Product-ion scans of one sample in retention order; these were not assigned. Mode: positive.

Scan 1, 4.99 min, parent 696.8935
[133.0856, 100%], [134.0895, 35%], [175.0999, 35%], [217.1010, 33%], [243.1288, 34%], [261.1266, 40%], [305.1592, 49%], [349.1876, 49%], [393.2043, 56%], [437.2355, 45%], [481.2557, 47%], [525.2877, 35%], [569.3158, 46%], [694.3390, 36%]

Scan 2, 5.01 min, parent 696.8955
[120.0793, 26%], [129.1006, 26%], [131.0760, 27%], [133.0865, 100%], [143.0777, 26%], [177.1152, 25%], [217.1041, 43%], [283.1693, 31%], [288.1548, 26%], [305.1560, 54%], [331.1719, 32%], [349.1787, 47%], [393.2121, 39%], [525.2889, 55%]

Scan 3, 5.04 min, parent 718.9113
[120.0784, 70%], [129.1022, 100%], [133.0860, 79%], [203.1017, 62%], [211.1081, 74%], [217.1093, 62%], [225.1129, 69%], [287.1520, 69%], [305.1558, 66%], [349.1813, 69%], [375.1984, 65%], [481.2616, 73%], [525.2875, 77%], [530.2620, 78%]

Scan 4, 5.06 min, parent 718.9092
[133.0836, 40%], [136.0724, 37%], [156.0746, 43%], [175.0954, 37%], [177.1141, 74%], [185.0897, 42%], [197.1247, 52%], [243.1307, 100%], [276.1695, 45%], [349.1806, 68%], [419.2257, 55%], [437.2370, 68%], [481.2550, 64%], [567.2926, 53%]

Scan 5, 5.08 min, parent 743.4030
[133.0850, 17%], [155.0747, 7%], [163.0719, 7%], [233.0694, 7%], [243.1206, 7%], [261.1313, 6%], [299.1410, 8%], [313.1526, 6%], [437.2324, 13%], [481.2611, 8%], [488.3108, 8%], [740.8843, 12%], [741.3934, 7%], [743.4023, 100%]

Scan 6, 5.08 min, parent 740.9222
[133.0844, 100%], [137.0580, 59%], [177.1137, 36%], [213.1101, 44%], [239.1370, 38%], [287.1452, 40%], [305.1570, 43%], [349.1820, 44%], [417.2059, 35%], [437.2306, 57%], [438.1913, 45%], [469.2786, 36%], [481.2596, 63%], [525.2888, 42%]

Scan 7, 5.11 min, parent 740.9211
[111.0437, 28%], [129.1025, 33%], [133.0840, 72%], [155.0683, 36%], [173.0870, 36%], [177.1093, 100%], [195.1168, 36%], [217.1067, 40%], [305.1530, 37%], [315.1326, 28%], [357.9839, 28%], [393.2088, 44%], [399.1418, 34%], [525.2946, 40%]

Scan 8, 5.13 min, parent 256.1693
[152.0623, 28%], [153.0649, 3%], [165.0700, 28%], [166.0765, 12%], [167.0863, 100%], [168.0887, 14%]

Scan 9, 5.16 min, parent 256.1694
[152.0625, 37%], [153.0651, 4%], [165.0703, 35%], [166.0769, 16%], [167.0867, 100%], [168.0889, 17%]

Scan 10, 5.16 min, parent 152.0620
[54.9241, 5%], [95.0965, 5%], [102.0459, 6%], [109.0704, 3%], [110.0545, 4%], [123.0937, 5%], [126.0442, 6%], [127.0470, 4%], [137.0814, 5%], [137.1000, 5%], [145.9067, 5%], [150.0486, 5%], [152.0614, 100%]

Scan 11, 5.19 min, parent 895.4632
[171.1084, 5%], [187.1074, 100%], [188.1133, 8%], [200.1379, 12%], [209.0914, 13%], [216.0961, 10%], [244.0933, 24%], [245.0943, 7%], [298.1364, 19%], [316.1480, 15%], [357.1792, 16%], [529.2582, 6%], [624.3280, 6%], [721.2983, 6%]

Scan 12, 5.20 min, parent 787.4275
[129.1030, 29%], [133.0845, 23%], [177.1120, 31%], [185.1675, 33%], [212.1088, 21%], [217.1162, 22%], [230.1135, 37%], [299.1367, 34%], [301.1226, 31%], [402.1620, 20%], [526.2787, 21%], [569.3145, 25%], [785.4315, 27%], [787.4247, 100%]

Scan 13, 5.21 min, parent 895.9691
[102.0541, 15%], [129.1020, 16%], [187.1073, 100%], [188.1090, 15%], [200.1390, 16%], [209.0918, 34%], [228.1337, 14%], [244.0922, 29%], [258.1095, 13%], [298.1396, 14%], [316.1444, 17%], [357.1724, 21%], [428.2113, 13%], [624.3372, 15%]

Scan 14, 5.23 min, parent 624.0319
[331.9532, 2%], [393.9701, 4%], [413.9742, 3%], [415.9705, 2%], [455.9884, 2%], [475.9934, 3%], [477.9879, 5%], [540.0052, 13%], [558.0150, 4%], [622.0292, 100%], [624.0331, 3%]

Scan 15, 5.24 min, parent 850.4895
[177.1108, 9%], [234.2362, 7%], [285.1209, 9%], [374.2577, 6%], [415.2373, 7%], [432.2293, 6%], [462.2092, 6%], [465.2312, 6%], [504.1627, 6%], [513.2589, 7%], [600.7046, 6%], [639.3809, 7%], [730.5845, 6%], [850.4896, 100%]

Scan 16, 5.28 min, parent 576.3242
[129.1018, 34%], [143.1176, 100%], [147.1122, 27%], [155.1175, 24%], [171.1120, 45%], [201.1224, 33%], [229.1185, 35%], [230.1392, 21%], [244.1301, 23%], [300.1524, 32%], [345.2134, 29%], [373.1679, 29%], [416.2489, 24%], [574.6395, 22%]

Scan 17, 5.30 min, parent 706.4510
[706.4521, 100%]

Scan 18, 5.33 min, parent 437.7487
[98.0966, 70%], [116.0691, 31%], [205.0355, 100%], [213.1579, 39%], [252.0490, 32%], [294.2259, 34%], [308.6943, 32%], [331.2114, 43%], [370.2793, 35%], [396.2046, 32%], [398.3404, 47%], [399.3419, 33%], [424.3157, 43%], [424.3417, 37%]

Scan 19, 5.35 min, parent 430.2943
[114.0926, 8%], [140.1069, 6%], [171.1180, 6%], [233.0664, 6%], [253.1199, 6%], [269.1138, 6%], [273.1560, 6%], [284.1359, 6%], [309.1870, 6%], [311.2116, 8%], [410.2782, 6%], [412.2799, 15%], [413.2876, 6%], [430.2938, 100%]

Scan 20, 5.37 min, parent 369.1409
[152.1057, 10%], [165.0676, 16%], [166.0814, 17%], [167.0846, 100%], [167.2114, 12%], [168.0884, 28%], [197.1015, 12%], [217.1469, 10%], [241.0964, 12%], [242.1229, 11%], [246.1137, 12%], [271.1835, 12%], [293.1207, 15%], [331.2114, 11%]

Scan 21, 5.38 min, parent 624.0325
[331.9532, 2%], [393.9691, 2%], [413.9740, 3%], [415.9717, 2%], [455.9844, 3%], [475.9937, 3%], [477.9906, 5%], [540.0055, 14%], [558.0169, 5%], [622.0288, 100%], [622.1298, 2%], [624.0300, 3%]

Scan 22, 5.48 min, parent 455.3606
[147.1185, 19%], [157.0992, 18%], [158.0612, 11%], [179.1243, 11%], [231.0619, 11%], [233.1584, 11%], [244.0692, 12%], [256.0600, 11%], [291.0723, 11%], [297.1775, 13%], [350.1855, 13%], [359.2246, 13%], [438.3297, 13%], [455.3630, 100%]

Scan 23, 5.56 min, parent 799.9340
[129.1033, 22%], [143.1167, 13%], [171.1128, 24%], [185.1293, 14%], [197.1243, 13%], [199.1111, 17%], [217.1177, 100%], [218.1210, 19%], [244.1304, 20%], [300.1531, 14%], [357.1779, 21%], [470.2602, 16%], [572.3004, 26%], [583.3401, 21%]

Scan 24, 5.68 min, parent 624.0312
[393.9675, 4%], [413.9767, 2%], [415.9764, 3%], [455.9844, 3%], [475.9922, 3%], [477.9888, 6%], [540.0043, 17%], [541.0054, 2%], [558.0142, 6%], [622.0289, 100%], [624.0324, 3%]

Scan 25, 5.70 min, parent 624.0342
[331.9525, 2%], [351.9603, 2%], [393.9703, 5%], [413.9754, 3%], [415.9714, 3%], [455.9874, 2%], [475.9910, 4%], [477.9883, 7%], [540.0042, 13%], [558.0150, 6%], [622.0291, 100%], [624.0366, 3%]

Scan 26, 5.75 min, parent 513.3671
[108.0451, 5%], [146.0387, 5%], [148.0562, 5%], [177.1425, 5%], [187.1444, 8%], [213.0853, 7%], [226.0405, 6%], [299.1411, 8%], [324.1775, 5%], [337.2500, 5%], [348.2093, 5%], [362.0231, 7%], [495.3579, 10%], [513.3673, 100%]

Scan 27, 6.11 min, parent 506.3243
[109.0994, 3%], [121.0639, 4%], [129.1020, 4%], [189.1356, 3%], [190.1227, 3%], [197.1288, 3%], [227.1193, 4%], [229.1658, 3%], [238.8188, 3%], [255.1613, 6%], [264.1729, 4%], [425.9299, 3%], [491.3419, 3%], [506.3268, 100%]

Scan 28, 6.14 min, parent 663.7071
[118.0824, 35%], [120.0817, 25%], [129.1017, 100%], [183.1108, 29%], [187.0665, 25%], [214.1204, 31%], [228.1340, 23%], [228.1721, 43%], [311.1723, 32%], [327.1984, 25%], [329.1859, 23%], [375.2209, 37%], [410.2377, 39%], [428.2494, 28%]

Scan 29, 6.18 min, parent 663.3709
[129.1019, 100%], [133.0824, 27%], [200.1381, 42%], [214.1164, 28%], [228.1319, 26%], [259.0841, 24%], [299.1415, 27%], [311.1678, 46%], [327.2007, 36%], [375.2267, 49%], [410.2263, 32%], [418.2361, 28%], [428.2523, 30%], [575.3458, 30%]

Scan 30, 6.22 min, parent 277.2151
[122.9990, 8%], [124.0051, 4%], [124.9968, 2%], [128.0613, 11%], [129.0695, 19%], [158.9758, 86%], [159.9796, 13%], [160.9730, 100%], [161.9755, 8%], [162.9697, 18%], [163.9739, 2%], [164.0238, 4%], [204.0968, 2%], [205.0990, 3%]

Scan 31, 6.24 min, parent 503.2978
[119.0519, 7%], [140.0717, 8%], [187.0556, 7%], [211.9061, 7%], [227.1143, 10%], [227.1410, 9%], [269.1079, 9%], [333.1244, 8%], [335.2415, 9%], [345.2854, 7%], [470.3193, 8%], [488.3332, 10%], [500.8742, 8%], [503.2971, 100%]

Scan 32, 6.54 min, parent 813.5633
[245.1561, 14%], [253.1610, 5%], [271.1723, 24%], [272.1747, 5%], [317.2295, 9%], [335.2408, 45%], [336.2437, 10%], [353.2532, 100%], [354.2549, 38%], [355.2602, 6%], [371.2627, 70%], [372.2656, 17%], [389.2735, 53%], [390.2758, 13%]

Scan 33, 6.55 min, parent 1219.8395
[271.1718, 12%], [335.2407, 30%], [336.2434, 7%], [353.2535, 88%], [354.2550, 43%], [371.2632, 73%], [372.2654, 22%], [389.2754, 100%], [390.2764, 51%], [407.2829, 10%], [795.5482, 10%], [813.5627, 33%], [814.5651, 27%], [815.5660, 8%]

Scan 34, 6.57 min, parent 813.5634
[245.1561, 12%], [253.1610, 5%], [271.1720, 23%], [272.1745, 4%], [317.2296, 8%], [335.2406, 40%], [336.2435, 8%], [353.2527, 100%], [354.2546, 29%], [355.2596, 4%], [371.2624, 56%], [372.2654, 13%], [389.2736, 45%], [390.2760, 9%]

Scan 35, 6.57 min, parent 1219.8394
[271.1716, 7%], [335.2406, 18%], [336.2430, 4%], [353.2526, 85%], [354.2547, 25%], [371.2627, 54%], [372.2654, 14%], [389.2744, 100%], [390.2762, 32%], [407.2830, 9%], [795.5485, 5%], [813.5610, 30%], [814.5633, 15%], [815.5671, 4%]

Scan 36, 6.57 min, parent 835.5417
[353.2499, 5%], [354.2544, 3%], [371.2612, 3%], [389.2723, 2%], [426.2565, 4%], [426.7572, 3%], [429.2659, 100%], [430.2686, 21%], [431.2718, 3%], [447.2758, 15%], [448.2800, 5%]

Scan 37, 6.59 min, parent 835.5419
[353.2510, 6%], [354.2537, 3%], [371.2612, 2%], [389.2703, 2%], [426.2574, 3%], [426.7595, 2%], [429.2658, 100%], [430.2688, 21%], [431.2711, 3%], [447.2751, 13%], [448.2793, 3%]

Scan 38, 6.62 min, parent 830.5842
[271.1719, 14%], [335.2401, 30%], [353.2496, 100%], [354.2539, 33%], [371.2605, 65%], [372.2623, 15%], [389.2709, 80%], [390.2757, 19%], [407.2817, 19%], [424.3097, 30%], [426.2581, 13%], [427.2490, 14%], [429.2646, 58%], [629.3971, 10%]

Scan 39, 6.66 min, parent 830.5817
[271.1712, 14%], [335.2388, 28%], [353.2491, 100%], [354.2523, 34%], [371.2602, 62%], [372.2626, 16%], [389.2703, 81%], [390.2748, 24%], [407.2820, 26%], [417.2480, 13%], [424.3094, 32%], [427.2501, 15%], [429.2632, 55%], [447.2745, 13%]

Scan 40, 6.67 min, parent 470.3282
[159.1165, 5%], [236.1679, 5%], [299.1388, 9%], [335.2378, 6%], [353.2472, 11%], [354.2542, 4%], [371.2603, 17%], [372.2621, 6%], [427.2137, 6%], [429.2625, 48%], [430.2664, 15%], [447.2749, 12%], [448.2732, 6%], [470.3287, 100%]

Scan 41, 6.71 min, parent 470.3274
[243.1738, 7%], [299.1356, 9%], [300.1455, 8%], [335.2402, 9%], [353.2474, 21%], [354.2550, 7%], [371.2574, 20%], [372.2596, 9%], [429.2623, 100%], [430.2626, 29%], [445.2296, 7%], [447.2742, 21%], [448.2743, 7%], [470.3270, 52%]

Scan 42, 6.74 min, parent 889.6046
[319.2406, 6%], [337.2562, 17%], [338.2559, 6%], [355.2642, 6%], [429.3006, 77%], [430.3023, 24%], [431.3018, 6%], [447.3110, 100%], [448.3126, 34%], [449.3173, 5%], [465.3212, 22%], [482.3495, 5%], [483.3336, 11%], [487.3041, 5%]

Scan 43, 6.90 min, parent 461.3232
[107.0824, 13%], [129.0681, 13%], [143.0835, 15%], [145.1001, 17%], [159.1171, 24%], [221.1286, 18%], [277.1324, 15%], [281.2241, 18%], [340.0457, 13%], [367.2194, 14%], [377.2593, 14%], [447.2558, 14%], [458.3371, 14%], [461.3217, 100%]

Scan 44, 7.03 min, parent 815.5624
[207.1353, 2%], [245.1534, 4%], [247.1685, 3%], [261.1834, 3%], [337.2517, 4%], [353.2462, 5%], [355.2625, 40%], [356.2661, 9%], [371.2563, 17%], [372.2600, 5%], [373.2732, 100%], [374.2758, 25%], [375.2772, 2%], [391.2818, 3%]

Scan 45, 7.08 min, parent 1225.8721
[355.2657, 84%], [356.2672, 46%], [373.2769, 100%], [373.9079, 5%], [374.2782, 78%], [375.2798, 9%], [391.2844, 22%], [392.2878, 5%], [781.5606, 6%], [799.5721, 22%], [800.5742, 10%], [817.5845, 42%], [818.5882, 33%], [819.5889, 11%]

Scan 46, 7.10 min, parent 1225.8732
[355.2654, 87%], [356.2670, 47%], [357.2689, 5%], [373.2767, 100%], [374.2781, 75%], [375.2795, 8%], [391.2841, 20%], [392.2875, 5%], [781.5601, 5%], [799.5717, 18%], [800.5749, 10%], [817.5842, 40%], [818.5875, 33%], [819.5880, 10%]

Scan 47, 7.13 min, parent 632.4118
[213.1624, 4%], [245.1515, 6%], [337.2520, 4%], [355.2622, 100%], [356.2652, 25%], [373.2722, 15%], [374.2784, 3%], [429.2310, 5%], [447.2413, 32%], [448.2440, 9%], [465.2513, 39%], [466.2546, 12%], [467.2581, 3%], [483.2610, 5%]

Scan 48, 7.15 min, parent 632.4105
[147.1145, 5%], [245.1527, 5%], [273.1846, 5%], [337.2487, 5%], [355.2618, 100%], [356.2651, 30%], [357.2676, 6%], [373.2720, 17%], [429.2304, 8%], [447.2411, 37%], [448.2434, 12%], [465.2511, 51%], [466.2562, 13%], [483.2635, 10%]

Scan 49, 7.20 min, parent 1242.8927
[355.2628, 52%], [356.2654, 12%], [373.2731, 100%], [374.2766, 31%], [391.2832, 13%], [426.3204, 100%], [427.3240, 23%], [431.2756, 31%], [799.5679, 6%], [817.5803, 40%], [818.5843, 23%], [819.5876, 8%], [834.6063, 5%], [839.5586, 9%]

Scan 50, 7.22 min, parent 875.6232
[253.1954, 3%], [355.2617, 46%], [356.2644, 12%], [373.2724, 33%], [374.2750, 8%], [395.2930, 8%], [411.2896, 3%], [413.3043, 100%], [414.3070, 27%], [415.3102, 4%], [431.3144, 67%], [432.3169, 21%], [433.3202, 5%], [449.3257, 3%]

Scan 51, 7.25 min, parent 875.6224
[157.0852, 3%], [285.1833, 3%], [355.2620, 40%], [356.2649, 9%], [373.2716, 25%], [374.2750, 7%], [395.2906, 6%], [413.3040, 100%], [414.3073, 27%], [415.3106, 5%], [431.3148, 60%], [432.3179, 20%], [433.3181, 3%], [449.3246, 3%]

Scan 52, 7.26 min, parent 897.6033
[355.2597, 5%], [356.2644, 4%], [373.2729, 3%], [413.3043, 3%], [414.3088, 4%], [431.2747, 3%], [431.3145, 2%], [432.3161, 4%], [487.3005, 10%], [488.3060, 4%], [489.2330, 4%], [489.3170, 100%], [490.3201, 24%], [491.3195, 6%]

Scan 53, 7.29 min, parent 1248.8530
[355.2611, 11%], [356.2667, 5%], [373.2724, 11%], [374.2737, 10%], [426.3194, 7%], [427.3231, 7%], [431.2758, 100%], [432.2795, 22%], [433.2835, 5%], [449.2852, 6%], [818.5842, 3%], [839.5620, 24%], [840.5662, 17%], [841.5656, 4%]

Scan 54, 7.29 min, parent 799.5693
[241.1950, 3%], [245.1519, 3%], [261.1837, 3%], [319.2392, 2%], [337.2512, 6%], [355.2618, 100%], [356.2647, 20%], [369.2404, 3%], [370.2443, 5%], [373.2725, 42%], [374.2760, 8%], [387.2514, 6%], [388.2543, 3%], [389.2585, 3%]

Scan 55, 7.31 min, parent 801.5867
[245.1528, 4%], [319.2408, 2%], [337.2519, 6%], [355.2625, 100%], [356.2656, 26%], [357.2702, 3%], [373.2733, 39%], [374.2768, 11%], [375.2803, 2%]

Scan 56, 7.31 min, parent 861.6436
[307.2412, 26%], [325.2517, 100%], [326.2550, 30%], [343.2624, 94%], [344.2644, 25%], [355.2625, 17%], [361.2718, 33%], [362.2787, 13%], [363.3028, 12%], [381.3138, 27%], [399.3250, 28%], [413.3048, 17%], [417.3355, 23%], [453.3537, 13%]

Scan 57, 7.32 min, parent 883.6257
[325.2514, 3%], [326.2552, 5%], [343.2661, 3%], [355.2625, 18%], [356.2653, 8%], [357.2729, 4%], [373.2722, 16%], [374.2759, 6%], [431.2755, 22%], [432.2783, 6%], [475.3384, 100%], [476.3423, 26%], [477.3431, 5%], [489.3140, 3%]

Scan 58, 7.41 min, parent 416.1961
[130.0652, 100%], [131.0689, 13%], [187.1458, 8%], [209.1287, 8%], [210.0927, 8%], [225.1070, 10%], [227.1172, 15%], [252.1019, 10%], [270.1123, 21%], [272.1140, 14%], [287.1377, 41%], [288.1420, 13%], [299.1372, 41%], [416.1944, 8%]

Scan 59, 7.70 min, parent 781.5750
[319.2460, 3%], [337.2578, 28%], [338.2605, 7%], [355.2691, 100%], [356.2716, 23%], [357.2744, 3%], [373.2798, 90%], [374.2827, 20%], [375.2831, 3%], [391.2902, 27%], [392.2939, 6%]

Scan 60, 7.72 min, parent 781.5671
[191.1443, 2%], [247.1681, 2%], [319.2438, 4%], [337.2548, 27%], [338.2581, 7%], [355.2655, 100%], [356.2686, 21%], [357.2717, 3%], [373.2765, 80%], [374.2796, 17%], [375.2805, 2%], [391.2864, 24%], [392.2893, 6%]

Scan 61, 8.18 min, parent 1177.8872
[195.1373, 4%], [215.1788, 4%], [243.2101, 4%], [339.2679, 19%], [340.2716, 5%], [357.2840, 100%], [357.9009, 11%], [358.2841, 99%], [359.2853, 16%], [375.2906, 53%], [376.2930, 15%], [393.2999, 10%], [785.5932, 13%], [786.5953, 7%]

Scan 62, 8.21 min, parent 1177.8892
[243.2106, 5%], [275.1999, 5%], [339.2678, 25%], [340.2711, 5%], [357.2840, 100%], [357.9022, 17%], [358.2842, 100%], [359.2849, 21%], [375.2905, 61%], [376.2926, 19%], [393.2995, 13%], [749.5707, 4%], [785.5934, 16%], [786.5963, 8%]

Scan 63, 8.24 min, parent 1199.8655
[357.2781, 10%], [358.2819, 2%], [415.2822, 100%], [416.2850, 20%], [417.2873, 3%], [433.2922, 12%], [434.2952, 4%], [807.5737, 3%]

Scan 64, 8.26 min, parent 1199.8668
[357.2781, 13%], [358.2808, 4%], [415.2824, 100%], [416.2848, 24%], [417.2881, 3%], [433.2923, 14%], [434.2949, 4%], [807.5740, 3%]

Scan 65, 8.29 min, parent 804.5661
[275.1993, 6%], [355.2627, 8%], [357.2774, 93%], [358.2810, 30%], [413.2632, 5%], [415.2814, 100%], [416.2841, 18%], [431.2449, 20%], [432.2510, 6%], [433.2917, 16%], [449.2559, 28%], [450.2592, 13%], [467.2676, 7%], [787.5195, 7%]

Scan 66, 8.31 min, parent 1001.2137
[357.2788, 100%], [358.2822, 29%], [415.2816, 42%], [416.2838, 11%], [431.2462, 5%], [433.2918, 7%], [449.2574, 11%], [787.5121, 9%], [788.5284, 6%], [805.5292, 14%], [806.5308, 7%], [823.5361, 6%], [841.5469, 5%], [842.5524, 5%]

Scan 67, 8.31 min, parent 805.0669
[201.1617, 4%], [275.1985, 5%], [355.2606, 5%], [357.2784, 66%], [358.2812, 19%], [359.2862, 5%], [415.2814, 100%], [416.2843, 18%], [431.2456, 10%], [433.2923, 16%], [449.2579, 21%], [450.2607, 5%], [787.5132, 4%], [788.5210, 5%]

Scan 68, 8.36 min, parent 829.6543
[135.1150, 5%], [149.1339, 5%], [189.1624, 6%], [257.2244, 5%], [339.2659, 6%], [357.2786, 100%], [358.2821, 24%], [365.3181, 12%], [366.3242, 7%], [383.3304, 69%], [384.3324, 26%], [401.3393, 16%], [402.3437, 5%], [437.1907, 16%]

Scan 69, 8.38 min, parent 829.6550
[127.1105, 8%], [243.2117, 7%], [255.2110, 6%], [355.3321, 6%], [357.2781, 100%], [358.2821, 25%], [365.3170, 22%], [383.3296, 82%], [384.3328, 18%], [385.3360, 7%], [401.3393, 13%], [402.3455, 6%], [437.1931, 18%], [438.1953, 6%]

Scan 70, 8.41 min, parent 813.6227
[187.1474, 4%], [295.2433, 5%], [349.2885, 26%], [350.2903, 6%], [357.2780, 25%], [358.2802, 6%], [367.2990, 100%], [368.3025, 27%], [369.3036, 6%], [385.3103, 62%], [386.3139, 19%], [403.3174, 5%], [411.1957, 5%], [447.2183, 5%]

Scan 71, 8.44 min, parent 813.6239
[113.0955, 10%], [187.1503, 4%], [257.1882, 4%], [279.2113, 4%], [295.2399, 8%], [349.2886, 31%], [350.2913, 8%], [357.2774, 19%], [367.2990, 100%], [368.3035, 29%], [369.3063, 6%], [385.3089, 62%], [386.3134, 16%], [403.3201, 4%]

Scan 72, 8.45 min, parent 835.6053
[357.2785, 17%], [368.3027, 9%], [385.3014, 5%], [386.3114, 5%], [399.1765, 4%], [400.1819, 4%], [415.2829, 4%], [440.2714, 5%], [443.3122, 100%], [444.3145, 25%], [445.3175, 9%], [447.2193, 4%], [461.3199, 4%], [489.2930, 4%]

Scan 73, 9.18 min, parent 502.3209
[104.1064, 4%], [184.0813, 3%], [197.0806, 9%], [267.1855, 3%], [307.1914, 3%], [411.0360, 3%], [413.2650, 100%], [414.2690, 27%], [415.2680, 11%], [431.2730, 13%], [432.2847, 5%], [447.2388, 3%], [459.1167, 4%], [502.3211, 36%]

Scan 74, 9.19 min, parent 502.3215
[142.0857, 4%], [177.0871, 5%], [199.9950, 4%], [238.0301, 4%], [267.1774, 5%], [328.2232, 4%], [339.1705, 4%], [413.2641, 100%], [413.3372, 5%], [414.2682, 29%], [430.2378, 5%], [431.2763, 7%], [442.2256, 4%], [502.3192, 32%]

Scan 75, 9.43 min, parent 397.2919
[100.0768, 21%], [115.9570, 9%], [135.1149, 11%], [165.0568, 10%], [208.0551, 10%], [234.9183, 9%], [238.1066, 10%], [254.2281, 10%], [263.0830, 10%], [275.0253, 10%], [294.2416, 14%], [306.2825, 11%], [337.2079, 9%], [397.2922, 100%]

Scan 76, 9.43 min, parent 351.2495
[112.0276, 9%], [130.0501, 9%], [149.0884, 9%], [158.0763, 9%], [199.0880, 10%], [250.0901, 11%], [252.2701, 10%], [281.1176, 9%], [303.2289, 9%], [307.1807, 9%], [309.1696, 12%], [315.1892, 13%], [349.2367, 13%], [351.2495, 100%]

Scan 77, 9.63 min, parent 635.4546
[225.0799, 4%], [243.0907, 7%], [244.0924, 4%], [261.1011, 7%], [319.1941, 14%], [320.1978, 4%], [337.2051, 76%], [338.2065, 22%], [339.1960, 4%], [355.2148, 100%], [356.2179, 26%], [357.2178, 4%], [373.2233, 10%], [635.4531, 7%]

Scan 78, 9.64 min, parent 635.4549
[225.0803, 4%], [243.0885, 11%], [261.0999, 10%], [319.1925, 10%], [320.1978, 6%], [321.2477, 5%], [337.2045, 69%], [338.2069, 17%], [353.1719, 4%], [355.2154, 100%], [356.2161, 24%], [357.2149, 4%], [373.2274, 8%], [635.4543, 8%]

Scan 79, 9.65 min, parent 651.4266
[167.0380, 7%], [215.0550, 5%], [321.2371, 7%], [322.2400, 6%], [333.1669, 9%], [335.1660, 93%], [336.1672, 23%], [351.1805, 9%], [351.2513, 8%], [352.1786, 8%], [352.2464, 12%], [353.1762, 100%], [354.1793, 33%], [355.1771, 24%]

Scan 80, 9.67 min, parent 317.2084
[46.0542, 62%], [107.0858, 62%], [121.1212, 58%], [137.1339, 53%], [147.1155, 52%], [161.1336, 100%], [207.1700, 66%], [221.1157, 56%], [225.0830, 77%], [241.9900, 65%], [244.0848, 70%], [259.2058, 56%], [262.2196, 62%], [263.2363, 76%]

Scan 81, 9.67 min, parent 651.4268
[259.0589, 15%], [321.2354, 8%], [333.1505, 8%], [333.1730, 8%], [335.1662, 99%], [336.1689, 27%], [351.1775, 8%], [351.2478, 10%], [352.2455, 11%], [353.1765, 100%], [354.1817, 22%], [355.1782, 22%], [355.2145, 7%], [357.2025, 11%]

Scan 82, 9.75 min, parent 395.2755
[107.0896, 30%], [167.0752, 20%], [238.2507, 26%], [243.0898, 33%], [309.1625, 22%], [333.1443, 31%], [335.1686, 92%], [336.1694, 42%], [337.2033, 56%], [353.1761, 67%], [354.1776, 31%], [355.2207, 21%], [393.3466, 21%], [395.2737, 100%]

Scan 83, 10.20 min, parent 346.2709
[120.0785, 19%], [131.0019, 10%], [135.1172, 14%], [141.0048, 13%], [173.1310, 12%], [201.0335, 10%], [217.8852, 12%], [223.0501, 12%], [253.9241, 10%], [267.0537, 11%], [283.1640, 13%], [285.1981, 11%], [327.1866, 10%], [346.2708, 100%]

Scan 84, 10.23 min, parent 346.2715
[93.0701, 9%], [111.0828, 9%], [119.0821, 7%], [137.0627, 10%], [143.0777, 7%], [153.0683, 8%], [161.1474, 7%], [161.9913, 7%], [187.1534, 7%], [189.1547, 7%], [234.0568, 7%], [327.2749, 7%], [344.2276, 7%], [346.2696, 100%]

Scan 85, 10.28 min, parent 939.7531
[339.2203, 17%], [340.2238, 4%], [357.2314, 35%], [358.2333, 8%], [375.2408, 11%], [376.2449, 2%], [639.4872, 100%], [640.4902, 35%], [641.4926, 8%]

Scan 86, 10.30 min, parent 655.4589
[299.1141, 3%], [335.1722, 5%], [337.1819, 80%], [338.1848, 14%], [339.1840, 5%], [353.1941, 6%], [354.1970, 3%], [355.1924, 100%], [356.1951, 19%], [357.1960, 6%], [373.1990, 5%], [655.4595, 6%]

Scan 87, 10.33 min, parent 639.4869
[321.2105, 26%], [322.2159, 7%], [323.2560, 7%], [324.2588, 4%], [337.1740, 3%], [339.2200, 99%], [340.2239, 23%], [341.2162, 6%], [343.2255, 4%], [357.2297, 100%], [358.2331, 20%], [375.2422, 34%], [376.2406, 8%], [639.4869, 19%]

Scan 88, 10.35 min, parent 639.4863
[321.2097, 20%], [322.2117, 10%], [336.2458, 4%], [338.2673, 5%], [339.2194, 100%], [340.2229, 19%], [341.2137, 5%], [355.2061, 4%], [357.2304, 77%], [358.2343, 21%], [359.2341, 5%], [375.2387, 33%], [376.2435, 8%], [639.4871, 18%]

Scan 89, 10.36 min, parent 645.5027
[322.2402, 2%], [323.2559, 8%], [324.2595, 2%], [340.2731, 2%], [343.2191, 10%], [344.2231, 2%], [345.2360, 94%], [346.2710, 100%], [347.2180, 7%], [347.2729, 22%], [348.2774, 4%], [365.2338, 3%], [382.2185, 2%], [643.4160, 2%]

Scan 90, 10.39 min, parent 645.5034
[183.1398, 2%], [321.2448, 4%], [322.2538, 2%], [323.2538, 2%], [324.2602, 2%], [343.2205, 18%], [344.2199, 3%], [345.2367, 95%], [345.3078, 3%], [346.2709, 100%], [347.2187, 4%], [347.2725, 17%], [348.2495, 8%], [361.2230, 2%]

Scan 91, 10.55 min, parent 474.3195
[46.9530, 2%], [104.0522, 5%], [132.0435, 11%], [134.0600, 9%], [135.0286, 3%], [152.0690, 3%], [153.0428, 8%], [160.0388, 33%], [161.0398, 5%], [178.0494, 54%], [179.0511, 9%], [196.0598, 100%], [197.0632, 11%], [316.0085, 3%]

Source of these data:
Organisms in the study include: Homo sapiens, Rattus norvegicus
Instrument: maXis
Preparation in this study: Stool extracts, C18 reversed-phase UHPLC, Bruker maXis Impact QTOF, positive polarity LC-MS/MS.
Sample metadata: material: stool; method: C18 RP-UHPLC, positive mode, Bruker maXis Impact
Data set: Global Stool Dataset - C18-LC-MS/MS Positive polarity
